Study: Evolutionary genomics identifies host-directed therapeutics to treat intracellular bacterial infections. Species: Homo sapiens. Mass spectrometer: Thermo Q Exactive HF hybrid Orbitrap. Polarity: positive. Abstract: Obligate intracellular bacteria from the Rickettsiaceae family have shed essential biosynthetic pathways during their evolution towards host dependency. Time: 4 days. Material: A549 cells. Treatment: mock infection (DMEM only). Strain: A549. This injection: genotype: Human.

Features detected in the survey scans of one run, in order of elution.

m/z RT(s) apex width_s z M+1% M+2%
499.311 599 2.9e5 4 - - -
517.935 599 2.6e5 5 3 90 -
431.297 599 2.3e5 4 - - -
330.208 600 1.2e6 3 2 39 -
450.018 600 2.3e5 6 - - -
74.096 600 1.5e6 4 - - -
173.134 600 2.6e5 5 - - -
214.069 600 2.5e5 9 - - -
208.982 600 2.5e5 5 - - -
857.471 600 2.5e5 6 - - -
422.706 601 1.2e6 3 2 48 -
93.074 601 1.1e6 3 - - -
652.316 601 2.8e5 3 2 62 -
857.671 601 2.5e5 2 - - -
214.101 601 7.0e5 9 - - -
469.270 601 4.5e5 4 2 53 -
106.086 602 1.1e6 10 - - -
298.052 602 6.7e5 4 - - -
589.044 602 5.8e5 3 - - -
306.197 602 3.2e5 3 2 43 -
249.163 602 2.9e5 3 - - -
61.040 602 7.7e5 3 - - -
97.028 602 4.0e5 3 - - -
349.203 602 2.4e5 3 - - -
214.149 602 2.3e5 10 - - -
473.199 603 3.5e5 3 - - -
665.039 603 2.3e5 3 - - -
422.036 603 2.7e6 3 1 10 -
567.062 603 9.2e5 3 1 21 -
156.593 603 5.7e5 6 2 16 -
64.897 603 5.3e5 3 - - -
292.043 603 4.9e5 3 - - -
273.174 603 3.6e5 3 2 32 -
443.759 603 2.9e5 3 2 28 -
64.899 603 2.8e5 3 - - -
640.078 603 2.5e5 2 - - -
214.640 603 2.4e5 6 - - -
261.037 604 1.5e6 3 - - -
475.952 604 9.1e5 3 3 90 -
589.032 604 4.9e5 3 1 38 -
